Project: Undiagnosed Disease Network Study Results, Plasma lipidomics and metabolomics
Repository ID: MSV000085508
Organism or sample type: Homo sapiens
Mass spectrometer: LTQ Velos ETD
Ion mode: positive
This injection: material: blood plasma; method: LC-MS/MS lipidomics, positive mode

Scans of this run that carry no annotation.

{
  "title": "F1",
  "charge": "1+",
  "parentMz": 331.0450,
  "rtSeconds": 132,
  "peaks": [[287.0452,100],[269.0449,12],[313.2158,8],[271.0754,4],[225.0280,4],[314.1536,3]]
}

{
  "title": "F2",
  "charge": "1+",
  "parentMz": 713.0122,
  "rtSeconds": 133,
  "peaks": [[695.3804,100],[355.0092,60],[357.0082,49],[358.9993,45],[667.1494,34],[694.4370,31],[669.1233,26],[696.4150,19],[358.0439,19],[677.5623,13],[583.3604,10],[653.2255,10],[668.2916,10],[356.1014,10],[469.2842,8],[439.0924,7],[615.1375,7],[655.3908,6],[311.1531,6],[581.3892,6],[666.1579,6],[681.3452,6]]
}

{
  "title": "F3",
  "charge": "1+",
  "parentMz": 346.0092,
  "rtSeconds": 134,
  "peaks": [[258.0298,100],[302.0185,44],[112.0995,37],[243.0066,23],[212.0245,14],[186.0452,13],[214.0391,12],[199.0168,10],[229.9987,9],[186.0087,8],[214.0532,6],[168.0348,6],[217.0276,5],[284.0204,4],[183.9931,4],[230.0351,3],[172.0298,3],[154.0187,3],[286.0001,3],[158.0139,3],[200.9718,2],[242.0099,2]]
}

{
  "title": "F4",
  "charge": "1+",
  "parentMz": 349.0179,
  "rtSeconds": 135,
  "peaks": [[305.0285,100],[349.0185,94],[261.0384,59],[215.0331,43],[233.0435,32],[259.0226,20],[199.0493,9],[187.0015,5],[233.0072,5],[171.0428,5],[219.0277,4],[189.9647,4],[246.0138,4],[245.0066,3],[243.0427,3],[217.0491,3],[207.9761,2],[189.0170,2],[303.0131,2],[201.0175,2]]
}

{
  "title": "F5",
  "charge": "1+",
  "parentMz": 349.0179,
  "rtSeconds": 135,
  "peaks": [[305.0656,100],[331.2496,62],[260.9785,20],[332.2097,14],[313.2497,7],[215.0269,7],[289.1379,5],[291.2540,5],[303.2225,4],[179.1875,3],[303.9926,3],[321.2898,3],[233.0590,3],[287.0651,2],[314.0974,2],[175.1995,2]]
}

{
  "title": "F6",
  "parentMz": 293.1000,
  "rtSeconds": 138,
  "peaks": [[160.0607,100],[293.0986,21],[132.0658,17],[247.0931,5]]
}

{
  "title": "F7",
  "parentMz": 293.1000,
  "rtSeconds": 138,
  "peaks": [[160.0406,100],[275.1703,20],[247.0810,13],[276.1001,4],[257.1460,4],[235.1759,3],[251.2039,2],[123.0979,2],[233.1865,2]]
}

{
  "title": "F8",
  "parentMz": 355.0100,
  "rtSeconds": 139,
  "peaks": [[337.1530,100],[309.1435,32],[295.1695,28],[323.1975,20],[267.0768,14],[319.0456,14],[297.1391,11],[293.1225,10],[336.1885,10],[281.2336,8],[311.0684,8],[239.1106,8],[123.1321,7],[194.9955,7],[255.0910,7],[225.0002,7],[223.1463,7],[249.0727,6],[235.2162,6],[209.1566,6],[181.1795,6],[313.1184,6]]
}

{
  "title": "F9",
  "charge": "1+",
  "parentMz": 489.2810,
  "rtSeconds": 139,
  "peaks": [[480.7945,100],[489.2737,76],[471.2665,68],[472.2197,51],[454.3081,11],[453.0808,10],[429.3577,10],[401.2452,9],[431.3462,9],[359.2473,7],[445.3783,7],[357.1628,6],[470.2479,6],[443.2406,6],[368.1442,5],[457.2916,5],[412.3398,5],[269.0081,4],[329.2498,4],[385.0033,4],[283.0972,4],[267.2481,4]]
}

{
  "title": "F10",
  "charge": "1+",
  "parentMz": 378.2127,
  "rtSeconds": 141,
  "peaks": [[378.2153,100],[361.2363,99],[360.2704,64],[99.0816,42],[157.0243,26],[343.2562,25],[111.1445,21],[113.0927,20],[101.1384,19],[115.1324,18],[97.1172,14],[141.1034,12],[123.1008,12],[369.2413,11],[342.3309,10],[248.2188,10],[333.2078,9],[359.3780,8],[171.1220,8],[370.0303,8],[220.2790,8],[327.1965,8]]
}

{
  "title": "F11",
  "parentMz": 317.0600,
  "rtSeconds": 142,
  "peaks": [[317.0566,100],[289.0616,10],[299.0459,3],[301.1157,2],[271.0510,2],[256.1166,1],[299.1030,1],[271.1090,1],[286.0900,1]]
}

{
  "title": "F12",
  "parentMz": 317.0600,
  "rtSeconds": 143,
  "peaks": [[299.1724,100],[300.2104,43],[271.1051,33],[257.2041,18],[289.2071,15],[281.2260,12],[298.1381,9],[275.2334,9],[171.1817,5],[189.1812,5],[229.1619,5],[282.2546,5],[217.1190,5],[240.2162,5],[273.1950,5],[259.1963,4],[255.2732,4],[272.1482,4],[177.2094,4],[163.2042,4],[191.1421,4],[195.1672,4]]
}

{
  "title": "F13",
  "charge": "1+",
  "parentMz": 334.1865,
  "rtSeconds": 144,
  "peaks": [[317.1408,100],[334.1825,79],[316.1892,46],[171.0907,26],[169.1412,25],[113.0592,23],[299.2091,17],[115.0319,17],[149.0708,17],[97.0706,17],[157.0711,16],[99.1282,14],[111.0412,11],[109.0899,10],[271.1706,9],[141.1454,8],[131.1504,8],[155.0879,8],[257.1348,7],[274.2086,7],[290.1414,7],[204.1796,7]]
}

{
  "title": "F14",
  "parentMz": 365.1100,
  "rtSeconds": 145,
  "peaks": [[365.1064,100],[203.0531,19],[185.0424,12],[347.2584,1]]
}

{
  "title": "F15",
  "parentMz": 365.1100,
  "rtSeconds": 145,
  "peaks": [[347.2637,100],[203.0461,87],[185.0318,73],[319.3239,16],[329.2123,16],[305.2253,11],[307.2136,11],[277.2148,9],[303.2460,6],[346.2974,6],[251.1789,5],[323.2181,5],[123.0592,5],[333.2354,5],[265.1856,5],[348.1973,5],[301.2871,4],[289.2938,4],[223.1566,4],[293.1274,4],[291.2369,3],[165.2112,3]]
}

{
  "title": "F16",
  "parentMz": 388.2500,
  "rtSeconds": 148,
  "peaks": [[133.0862,100],[371.2285,55],[177.1124,37],[327.2012,8],[221.1389,6],[283.1752,5],[127.0756,5],[169.0862,4],[131.0707,3],[113.0600,3],[265.1648,3],[115.0753,3],[239.1496,2],[99.0804,2],[99.0440,2]]
}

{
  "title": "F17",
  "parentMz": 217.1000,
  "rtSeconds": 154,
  "peaks": [[173.1242,100],[199.1555,65],[175.1930,59],[176.1122,58],[189.2326,35],[171.1325,21],[157.1245,13],[185.2306,12],[123.0940,9],[183.1414,7],[161.1038,7],[129.0206,7],[157.9897,5],[131.1470,4],[111.1469,4],[143.0805,3]]
}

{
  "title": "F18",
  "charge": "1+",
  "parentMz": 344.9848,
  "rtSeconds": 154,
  "peaks": [[104.9923,100],[262.9818,72],[180.9787,10]]
}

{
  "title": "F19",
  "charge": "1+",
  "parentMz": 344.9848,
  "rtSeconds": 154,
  "peaks": [[262.9743,100],[327.1856,4],[271.0642,3],[328.2437,3]]
}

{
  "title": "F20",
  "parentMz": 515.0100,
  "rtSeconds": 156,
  "peaks": [[186.9957,100],[268.9989,82],[104.9923,26],[268.9196,3]]
}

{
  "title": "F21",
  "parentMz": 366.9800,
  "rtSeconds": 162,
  "peaks": [[202.9699,100],[120.9663,60],[202.8864,59],[284.8898,49],[186.9957,43],[203.0297,36],[104.9923,29],[123.0418,23],[186.9123,13],[237.1104,13],[285.0707,10],[265.1400,10],[137.0575,9],[307.0959,9],[253.0867,9],[284.9737,9],[268.9157,9],[203.0647,8],[307.1514,8],[279.1569,7],[193.0836,7],[268.9994,6]]
}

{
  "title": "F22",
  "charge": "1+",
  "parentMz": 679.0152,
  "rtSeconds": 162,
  "peaks": [[268.9989,100],[186.9958,49],[104.9922,11],[350.9190,10],[268.9175,6]]
}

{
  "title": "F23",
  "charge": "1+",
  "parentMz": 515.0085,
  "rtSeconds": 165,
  "peaks": [[186.9957,100],[268.9989,44],[104.9923,30],[268.9167,4]]
}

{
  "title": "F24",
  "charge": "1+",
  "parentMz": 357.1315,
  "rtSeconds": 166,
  "peaks": [[357.1282,100],[225.0609,86],[269.1001,31],[197.0182,25],[199.0388,24],[275.0704,23],[227.1256,17],[283.1852,14],[339.2407,13],[299.1028,11],[253.0990,10],[209.1160,8],[325.1728,8],[297.1846,7],[211.0772,6],[213.1365,5],[139.0393,4],[327.1443,4],[239.1426,4],[311.2873,4],[153.1227,4],[340.1929,4]]
}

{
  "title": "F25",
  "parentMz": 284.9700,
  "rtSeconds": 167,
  "peaks": [[120.9663,100],[202.8863,55],[205.0713,25],[104.9923,20],[202.9694,19],[197.0791,11],[123.0418,10],[226.0269,8],[164.9296,8],[120.9867,7],[203.0294,6],[186.9117,6],[211.0947,5],[220.0588,5],[155.0680,5],[206.0735,4],[137.0577,4],[181.0830,4],[186.9945,4],[197.0582,3],[197.1133,3],[203.0658,2]]
}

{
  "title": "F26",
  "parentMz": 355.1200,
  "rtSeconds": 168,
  "peaks": [[191.0294,100],[209.0789,68],[225.0529,63],[267.1198,62],[223.0943,35],[197.0787,33],[273.0705,27],[123.0419,26],[273.1070,26],[191.0087,25],[181.0837,24],[267.0642,17],[183.0632,17],[180.0550,16],[139.0161,15],[281.0804,13],[137.0573,12],[273.1431,12],[137.0373,11],[132.9877,11],[191.0668,10],[193.0832,10]]
}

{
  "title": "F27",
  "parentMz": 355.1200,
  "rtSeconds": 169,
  "peaks": [[267.1036,100],[225.0746,80],[273.0974,55],[209.0798,51],[281.0931,46],[337.2282,46],[295.1325,46],[223.0829,28],[197.0621,26],[191.1229,20],[297.2001,20],[181.0767,20],[241.0671,17],[309.2798,16],[283.1560,14],[239.1756,14],[255.1287,14],[153.0379,13],[139.0855,13],[123.1235,13],[323.2216,12],[193.1109,11]]
}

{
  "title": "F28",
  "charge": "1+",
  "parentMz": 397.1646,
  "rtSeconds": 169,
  "peaks": [[209.0789,100],[283.0956,86],[267.1206,73],[123.0418,56],[207.0997,34],[137.0576,33],[237.1102,33],[309.1686,32],[225.0532,30],[193.0842,28],[323.1489,25],[137.0366,24],[223.0948,23],[251.1261,21],[309.1136,21],[309.1244,20],[233.0753,18],[337.1655,18],[181.0839,17],[239.0869,16],[233.0407,16],[195.0996,15]]
}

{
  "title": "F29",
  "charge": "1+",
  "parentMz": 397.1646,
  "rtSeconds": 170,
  "peaks": [[283.0691,100],[267.1101,98],[309.1483,86],[337.1401,58],[315.0319,57],[209.0476,53],[323.1417,46],[379.2242,42],[225.0489,31],[339.1997,31],[265.1386,23],[237.1065,23],[207.0843,21],[239.1241,21],[251.0801,20],[253.1677,18],[297.1603,18],[325.1466,17],[223.0638,16],[195.2067,14],[137.0414,14],[365.2760,14]]
}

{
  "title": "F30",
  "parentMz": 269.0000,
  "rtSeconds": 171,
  "peaks": [[186.9713,100],[251.1219,20],[181.0932,14],[123.1002,7],[209.1349,4],[223.1977,3],[195.0464,3],[233.0986,3],[197.1227,3],[211.1043,3],[104.9757,2],[155.0703,2],[169.1223,2]]
}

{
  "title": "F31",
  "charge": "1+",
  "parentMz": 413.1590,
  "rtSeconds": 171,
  "peaks": [[413.1532,100],[225.0529,29],[209.0788,27],[267.1205,25],[253.0845,23],[123.0419,22],[283.0982,20],[301.1417,17],[325.1649,17],[223.0938,15],[339.1199,14],[197.0791,14],[223.0743,12],[299.0908,11],[195.0997,11],[181.0840,10],[137.0576,10],[281.1363,8],[325.1052,7],[137.0368,7],[209.0583,6],[183.0637,6]]
}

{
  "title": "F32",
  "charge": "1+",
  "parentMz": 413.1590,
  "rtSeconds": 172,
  "peaks": [[283.1041,100],[325.1725,69],[339.1163,51],[225.0429,43],[223.0725,41],[395.3060,36],[253.1709,31],[331.0898,30],[281.1521,30],[353.1463,29],[267.1045,28],[209.0716,25],[299.0987,20],[313.1439,19],[239.0809,15],[197.1010,14],[255.1620,13],[123.1119,12],[355.2396,11],[381.2620,11],[195.0876,10],[341.1770,10]]
}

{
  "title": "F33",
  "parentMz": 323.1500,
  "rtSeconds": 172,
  "peaks": [[323.1480,100],[305.1770,62],[209.0694,44],[263.0867,37],[223.1009,25],[235.0968,22],[265.0916,16],[193.0688,15],[123.0186,14],[277.1788,12],[136.9883,7],[249.0861,7],[287.1978,7],[251.1020,6],[179.0844,5],[175.1346,5],[279.1329,5],[207.0878,4],[191.1118,4],[261.1618,4],[291.1532,4],[221.1932,4]]
}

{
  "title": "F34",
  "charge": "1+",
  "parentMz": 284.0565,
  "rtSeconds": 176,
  "peaks": [[266.1942,100],[267.1340,57],[265.2372,33],[248.2624,17],[177.1935,16],[226.1608,15],[238.2141,10],[220.1058,10],[169.2033,9],[247.2600,9],[133.1216,9],[224.1006,9],[123.1311,7],[209.2565,6],[183.1700,6],[124.0945,6],[206.2507,6],[195.1730,6],[178.1874,5],[140.0970,5],[221.1530,5],[255.2221,5]]
}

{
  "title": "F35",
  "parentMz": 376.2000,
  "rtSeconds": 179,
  "peaks": [[359.1676,100],[157.0143,53],[341.0185,41],[99.0610,37],[358.3266,21],[113.0933,10],[97.0673,10],[299.1758,7],[115.1257,7],[169.0369,7],[123.1205,6],[141.1161,6],[357.4427,5],[127.0990,5],[325.2188,5],[101.1161,4],[331.2271,4],[111.1089,4],[109.1019,4],[171.1106,3],[246.0610,3],[125.0786,3]]
}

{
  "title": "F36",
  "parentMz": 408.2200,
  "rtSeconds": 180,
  "peaks": [[390.3142,100],[391.1559,83],[113.0261,48],[97.0957,47],[389.3267,36],[115.0850,35],[169.1046,27],[99.0585,27],[109.0567,21],[123.0618,20],[357.2503,20],[157.1279,19],[171.1294,19],[348.2343,18],[349.1761,17],[131.0699,15],[373.2643,15],[278.2511,14],[137.0919,14],[111.1232,13],[345.3200,13],[125.0680,13]]
}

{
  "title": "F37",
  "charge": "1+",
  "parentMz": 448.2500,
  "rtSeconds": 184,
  "peaks": [[431.2196,100],[318.2028,29],[430.4297,29],[413.1918,29],[169.0545,23],[371.1643,15],[123.0715,13],[99.0065,13],[115.0887,12],[157.0594,11],[429.4168,10],[97.0708,10],[113.0577,10],[141.1532,10],[111.0440,8],[397.2686,8],[204.2115,8],[109.0299,7],[127.0891,6],[155.1678,6],[381.2886,5],[125.0896,5]]
}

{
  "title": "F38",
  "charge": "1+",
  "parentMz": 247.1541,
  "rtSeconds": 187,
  "peaks": [[229.1024,100],[205.1181,38],[189.1746,30],[113.0817,29],[219.1412,26],[201.2160,20],[131.0193,16],[187.0903,16],[230.1899,14],[211.1482,13],[124.1253,12],[137.1312,12],[191.1164,12],[123.1612,8],[135.1189,8],[202.9863,8],[173.1306,8],[121.1022,8],[177.1851,7],[159.1788,7],[161.1897,5],[133.0824,5]]
}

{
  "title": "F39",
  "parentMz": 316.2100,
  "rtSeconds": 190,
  "peaks": [[216.0891,100],[299.1290,52],[176.0806,14],[298.3439,12],[257.1758,12],[280.9735,9],[239.0987,8],[184.1589,7],[260.0594,6],[256.1261,5],[159.0557,3],[271.2118,3],[123.0080,2]]
}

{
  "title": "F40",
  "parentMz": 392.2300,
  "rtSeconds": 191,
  "peaks": [[204.0473,100],[203.0440,73],[202.0508,4],[99.0441,3],[97.0647,2],[113.0597,2]]
}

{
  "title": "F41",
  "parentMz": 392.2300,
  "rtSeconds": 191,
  "peaks": [[204.0279,100],[203.0673,64],[375.1519,57],[374.3059,33],[357.1691,24],[99.0250,18],[113.0308,16],[157.0251,16],[187.0982,11],[341.2078,9],[115.0785,9],[332.2415,8],[111.0510,7],[127.0826,7],[329.2017,6],[356.2591,6],[149.0889,5],[262.2148,5],[171.1518,5],[125.1254,5],[373.3971,5],[123.1431,5]]
}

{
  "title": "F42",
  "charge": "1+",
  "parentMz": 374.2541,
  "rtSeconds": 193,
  "peaks": [[374.2544,100],[146.1179,75],[113.0598,36]]
}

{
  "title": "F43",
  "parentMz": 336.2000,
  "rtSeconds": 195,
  "peaks": [[318.1986,100],[319.2337,68],[277.1668,15],[97.0591,14],[131.1291,13],[95.0917,13],[123.1230,12],[99.0859,11],[113.1199,10],[301.0911,9],[278.1718,9],[115.1417,8],[111.1266,8],[248.1938,8],[141.0362,8],[276.2654,7],[300.2105,7],[206.0365,7],[269.1612,7],[290.2196,6],[124.0431,6],[292.2493,6]]
}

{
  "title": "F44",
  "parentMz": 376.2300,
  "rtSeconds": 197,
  "peaks": [[359.1559,100],[376.2345,55],[157.0738,43],[341.1276,38],[99.0188,32],[358.3125,22],[299.0603,10],[113.0810,10],[97.0296,9],[111.1298,7],[169.1303,6],[209.1463,6],[123.0950,6],[301.1102,5],[115.1303,5],[313.1886,5],[316.3262,5],[317.1736,5],[331.1124,5],[141.0799,4],[125.1247,4],[215.0929,4]]
}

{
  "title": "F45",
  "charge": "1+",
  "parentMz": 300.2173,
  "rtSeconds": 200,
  "peaks": [[86.1196,100],[283.1158,67],[282.1507,27],[259.2217,19],[146.1852,7],[254.1909,4],[240.2384,4]]
}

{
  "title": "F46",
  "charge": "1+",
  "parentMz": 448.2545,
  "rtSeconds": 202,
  "peaks": [[431.2047,100],[430.4388,35],[413.1222,30],[318.1816,26],[169.0136,26],[115.1086,18],[123.1360,15],[113.0046,15],[204.2076,15],[99.0831,14],[97.0504,14],[141.0934,13],[157.0278,12],[371.1886,12],[381.2260,9],[109.1037,9],[165.0878,9],[186.9429,8],[397.2921,8],[125.0365,7],[429.3258,7],[111.1327,7]]
}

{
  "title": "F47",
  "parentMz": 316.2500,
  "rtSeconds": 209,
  "peaks": [[257.2138,100],[299.1446,40],[85.0950,20],[298.2888,8],[155.1369,7],[239.2209,6],[281.2209,5],[270.2791,3],[189.0404,2]]
}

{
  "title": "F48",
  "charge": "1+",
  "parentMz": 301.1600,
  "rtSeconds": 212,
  "peaks": [[240.2326,100],[255.1121,35],[283.1693,21],[273.1523,15],[259.1691,12],[283.2076,12],[120.9798,10],[205.0128,9],[106.0648,9],[231.9709,9],[225.1578,9],[154.8792,9],[120.1186,9],[91.9904,9]]
}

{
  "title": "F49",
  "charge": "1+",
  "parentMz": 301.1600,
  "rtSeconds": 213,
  "peaks": [[301.1642,100],[283.1733,60],[284.1657,24],[255.1417,19],[241.2393,12],[213.1902,7],[197.1125,7],[243.0987,7],[259.1845,6],[257.1169,6],[273.2071,6],[265.2597,5],[187.1510,4],[245.1933,4],[227.0594,4],[127.1225,4],[153.1853,4],[181.1028,4],[191.1601,3],[137.1169,3],[169.2089,3],[269.0477,3]]
}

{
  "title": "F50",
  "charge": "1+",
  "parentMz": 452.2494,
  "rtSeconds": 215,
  "peaks": [[434.3461,100],[99.1149,71],[113.0260,67],[435.3872,55],[433.3828,50],[123.0873,35],[418.3459,33],[97.0836,29],[417.2072,29],[115.0526,27],[157.1776,25],[392.1915,25],[394.2191,22],[443.5106,19],[141.0671,18],[393.2076,18],[131.1206,16],[391.2426,15],[101.0908,15],[364.2486,14],[322.1852,14],[137.1157,13]]
}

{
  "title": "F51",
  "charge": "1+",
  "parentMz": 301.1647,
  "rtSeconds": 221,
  "peaks": [[283.2539,100],[240.2350,87],[284.2354,47],[255.1682,31],[241.1424,29],[113.1345,25],[265.1256,24],[259.1974,17],[213.1549,15],[257.0893,15],[237.2173,14],[269.2743,12],[215.1597,12],[203.1680,12],[259.8642,10],[165.1277,9],[173.2245,9],[227.1871,8],[151.1586,8],[243.1930,7],[191.0978,7],[253.2573,6]]
}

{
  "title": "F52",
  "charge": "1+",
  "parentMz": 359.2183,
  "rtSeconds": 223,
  "peaks": [[341.1729,100],[342.1298,48],[299.1632,23],[313.2034,21],[271.0546,21],[331.2752,18],[315.0223,15],[255.0967,13],[180.8637,11],[323.1935,11],[163.1581,9],[241.2206,9],[259.1848,7],[243.1062,7],[197.1374,7],[283.1095,6],[193.1748,6],[123.0793,6],[185.1966,5],[130.9713,5],[303.1531,5],[285.2061,5]]
}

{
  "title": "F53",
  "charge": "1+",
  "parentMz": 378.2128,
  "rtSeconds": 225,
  "peaks": [[361.2500,100],[360.1814,83],[99.0663,65],[97.0540,45],[157.0360,39],[113.0096,36],[115.1218,34],[101.1349,33],[111.1503,28],[248.2203,27],[343.2967,25],[123.0374,22],[318.1659,20],[141.0600,19],[171.1732,16],[95.1073,16],[369.9757,14],[316.2304,12],[127.1036,11],[327.2375,11],[85.0797,10],[139.1067,9]]
}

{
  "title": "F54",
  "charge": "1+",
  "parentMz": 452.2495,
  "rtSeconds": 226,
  "peaks": [[434.3084,100],[435.2416,75],[99.0403,33],[392.2536,32],[443.8041,31],[113.0588,27],[417.1633,25],[123.1605,19],[406.3840,15],[97.1063,15],[157.0504,15],[364.3398,15],[111.0926,14],[363.3633,11],[115.1539,10],[337.3605,10],[394.1858,10],[393.2808,10],[418.2005,9],[390.6706,9],[322.2394,8],[408.3026,8]]
}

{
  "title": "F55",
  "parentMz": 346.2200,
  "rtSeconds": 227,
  "peaks": [[329.1803,100],[113.0361,38],[301.0668,25],[328.1102,11],[311.1645,7],[295.0912,6],[269.0957,4],[283.2921,3],[111.1000,3],[157.1221,3],[169.2017,3],[271.2187,3],[286.2707,2],[211.2259,2],[125.0604,2],[310.0670,2],[109.1362,2]]
}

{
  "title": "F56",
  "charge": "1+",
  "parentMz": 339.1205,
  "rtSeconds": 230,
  "peaks": [[321.2260,100],[279.1113,35],[209.0583,18],[303.1559,17],[293.2947,16],[251.2057,15],[122.9902,12],[267.0680,8],[281.1209,8],[193.1616,7],[223.1123,6],[239.1696,6],[265.1361,6],[297.1014,6],[225.1267,5],[277.2186,5],[322.1891,5],[179.1289,4],[181.0900,4],[137.0278,4],[169.1179,4],[320.1571,4]]
}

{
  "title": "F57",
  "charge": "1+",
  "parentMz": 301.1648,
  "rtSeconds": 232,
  "peaks": [[283.1839,100],[240.2921,38],[284.2107,33],[255.3109,23],[265.1519,16],[241.0157,14],[113.1534,11],[259.0845,11],[243.1948,10],[156.9639,9],[167.1087,8],[223.0919,8],[217.2527,7],[215.0706,7],[257.2238,7],[226.0982,7],[260.1195,7],[267.1739,6],[245.1953,6],[272.9376,6],[239.2706,6],[165.1690,5]]
}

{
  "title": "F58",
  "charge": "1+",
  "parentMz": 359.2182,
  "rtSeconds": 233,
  "peaks": [[341.1045,100],[342.1002,65],[271.1103,31],[313.2169,26],[331.2707,13],[231.1058,13],[299.1562,11],[197.1574,11],[191.0805,11],[323.2361,10],[123.0872,10],[324.1866,9],[255.2357,9],[213.2145,8],[155.1803,8],[327.1765,8],[243.1816,8],[315.2625,8],[247.0673,7],[301.2025,7],[317.1844,7],[239.2006,6]]
}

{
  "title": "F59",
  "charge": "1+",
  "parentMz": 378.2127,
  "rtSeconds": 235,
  "peaks": [[360.4133,100],[361.2856,96],[99.0924,86],[157.0840,68],[113.0285,68],[97.1232,66],[115.1458,56],[123.0737,51],[248.2525,38],[141.1675,29],[159.1952,21],[142.1200,20],[343.3235,20],[155.0609,19],[85.1125,17],[327.3427,16],[139.1128,16],[318.2515,14],[125.1418,12],[171.1117,12],[316.3497,10],[181.1415,9]]
}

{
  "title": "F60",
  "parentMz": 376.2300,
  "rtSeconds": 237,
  "peaks": [[359.1628,100],[157.0223,48],[341.1498,38],[99.0099,32],[358.3759,22],[97.0283,10],[169.0735,9],[123.1535,8],[299.2057,7],[115.0701,7],[111.0677,6],[112.9807,6],[300.9752,6],[109.1227,5],[141.0931,5],[340.1646,5],[316.1716,5],[101.0642,4],[125.0747,4],[137.0945,3],[153.1126,3],[185.1318,3]]
}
